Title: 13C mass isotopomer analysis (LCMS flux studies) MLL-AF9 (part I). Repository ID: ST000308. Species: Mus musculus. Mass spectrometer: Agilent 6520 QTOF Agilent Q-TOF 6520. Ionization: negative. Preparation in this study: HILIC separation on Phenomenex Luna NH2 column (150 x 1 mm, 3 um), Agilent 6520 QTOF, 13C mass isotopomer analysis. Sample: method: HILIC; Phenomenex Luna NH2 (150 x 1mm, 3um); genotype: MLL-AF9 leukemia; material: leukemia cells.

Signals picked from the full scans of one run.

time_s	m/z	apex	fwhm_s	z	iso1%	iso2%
1905	599.444	1.5e3	62	-	-	-
1906	728.530	2.1e3	80	-	-	-
1906	331.102	1.7e3	52	-	-	-
1906	870.610	1.4e3	33	-	-	-
1908	586.511	2.0e3	76	-	-	-
1909	657.527	1.3e3	37	-	-	-
1909	880.531	1.2e3	64	-	-	-
1910	803.572	1.9e3	84	-	-	-
1910	754.550	1.5e3	22	-	-	-
1910	444.237	1.2e3	10	-	-	-
1911	771.571	1.6e3	117	-	-	-
1911	516.153	1.3e3	127	-	-	-
1911	737.527	1.3e3	14	-	-	-
1912	849.651	2.9e3	124	-	-	-
1912	729.531	1.2e3	48	-	-	-
1913	726.536	3.9e3	118	-	-	-
1913	401.048	2.2e3	160	-	-	-
1913	660.582	1.7e3	63	1	55	-
1913	293.174	1.4e3	29	-	-	-
1913	311.166	1.4e3	41	-	-	-
1914	347.089	1.4e3	37	-	-	-
1914	248.043	1.3e3	37	-	-	-
1914	779.572	1.2e3	69	-	-	-
1915	467.135	1.2e3	7	-	-	-
1916	580.079	1.9e3	143	-	-	-
1918	1026.362	4.3e3	68	1	64	24
1918	850.651	1.3e3	130	-	-	-
1918	678.547	1.2e3	33	-	-	-
1919	698.174	1.2e3	145	-	-	-
1923	659.587	1.8e3	33	-	-	-
1923	393.277	1.3e3	58	-	-	-
1925	775.556	2.0e3	149	-	-	-
1925	824.576	2.0e3	93	-	-	-
1926	727.541	1.5e3	102	-	-	-
1926	211.079	1.4e3	21	-	-	-
1928	804.576	1.6e3	142	-	-	-
1928	776.571	1.2e3	8	-	-	-
1929	445.130	2.4e3	119	-	-	-
1930	227.201	1.3e3	153	-	-	-
1932	248.043	1.4e3	122	-	-	-
1933	325.181	1.4e3	71	-	-	-
1934	467.121	1.7e3	6	-	-	-
1934	586.523	1.2e3	34	-	-	-
1935	659.505	1.7e3	77	-	-	-
1936	293.176	1.4e3	24	-	-	-
1936	765.580	1.4e3	52	-	-	-
1936	347.090	1.3e3	36	-	-	-
1937	208.933	2.0e3	127	-	-	-
1937	832.640	1.7e3	9	-	-	-
1937	265.147	1.3e3	108	-	-	-
1938	389.119	1.2e3	58	-	-	-
1938	776.568	1.2e3	31	-	-	-
1939	657.531	1.5e3	10	-	-	-
1940	466.141	2.4e3	13	-	-	-
1940	467.144	1.2e3	13	-	-	-
1942	274.052	2.2e3	32	-	-	-
1943	445.229	2.0e3	110	-	-	-
1943	737.532	1.6e3	95	-	-	-
1943	400.053	1.6e3	111	-	-	-
1943	878.525	1.5e3	84	-	-	-
1944	288.066	1.2e3	31	-	-	-
1945	347.086	1.7e3	25	-	-	-
1945	271.153	1.6e3	69	-	-	-
1947	232.921	1.2e3	41	-	-	-
1947	211.077	1.2e3	21	-	-	-
1948	171.137	2.3e3	319	-	-	-
1948	331.099	1.6e3	14	-	-	-
1952	345.088	3.3e3	140	1	27	-
1952	599.442	1.3e3	30	-	-	-
1952	328.033	1.3e3	73	-	-	-
1952	593.130	1.3e3	155	-	-	-
1954	519.266	1.8e3	15	-	-	-
1954	444.236	1.4e3	41	-	-	-
1954	257.922	1.3e3	19	-	-	-
1955	657.524	1.7e3	41	-	-	-
1955	749.531	1.2e3	25	-	-	-
1957	330.081	1.4e3	59	-	-	-
1957	311.166	1.4e3	49	-	-	-
1957	215.032	1.3e3	68	-	-	-
1958	764.577	2.5e3	131	-	-	-
1958	523.108	2.3e3	123	-	-	-
1958	656.559	1.8e3	163	-	-	-
1960	329.091	2.0e3	97	-	-	-
1960	388.130	1.5e3	221	-	-	-
1960	679.539	1.2e3	7	-	-	-
1961	700.590	1.5e3	8	-	-	-
1961	634.495	1.2e3	55	-	-	-
1961	687.605	1.2e3	17	1	61	-
1962	443.234	3.4e3	177	-	-	-
1962	523.112	1.9e3	13	-	-	-
1962	649.473	1.5e3	215	-	-	-
1962	257.925	1.2e3	12	-	-	-
1963	517.147	1.6e3	191	-	-	-
1964	655.558	1.5e3	220	-	-	-
1965	401.052	1.8e3	12	-	-	-
1966	736.528	2.5e3	109	-	-	-
1966	330.917	1.5e3	160	-	-	-
1967	193.054	1.2e3	26	-	-	-
1968	331.104	1.9e3	21	-	-	-
1968	659.508	1.6e3	32	-	-	-
